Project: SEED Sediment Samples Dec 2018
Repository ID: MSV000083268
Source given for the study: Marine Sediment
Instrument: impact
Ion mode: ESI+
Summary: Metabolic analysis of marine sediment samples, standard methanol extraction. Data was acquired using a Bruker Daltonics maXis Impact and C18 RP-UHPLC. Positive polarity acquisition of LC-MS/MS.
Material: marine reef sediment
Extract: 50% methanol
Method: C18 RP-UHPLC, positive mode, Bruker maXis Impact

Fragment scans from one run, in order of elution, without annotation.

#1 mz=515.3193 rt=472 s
515.3192	100
307.2595	1
128.9527	1
308.2654	1

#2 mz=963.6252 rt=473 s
963.6250	100
226.9502	1
961.6118	1
307.2622	1

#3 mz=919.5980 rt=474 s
919.5975	100
919.4216	1

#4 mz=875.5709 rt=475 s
875.5716	100

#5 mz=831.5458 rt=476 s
831.5453	100

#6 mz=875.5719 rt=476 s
875.5714	100

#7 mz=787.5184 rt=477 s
787.5186	100

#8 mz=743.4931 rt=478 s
743.4924	100

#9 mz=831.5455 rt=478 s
831.5455	100
226.9526	4
352.9102	1
829.5201	1
354.8944	1

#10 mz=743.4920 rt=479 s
743.4922	100

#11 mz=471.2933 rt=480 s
471.2957	100
200.9537	11
307.2667	8

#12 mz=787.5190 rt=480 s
787.5174	100
310.9262	5
216.9245	5
446.9025	5
785.5065	4
200.9511	4
140.0665	4
378.9123	4
158.9611	3
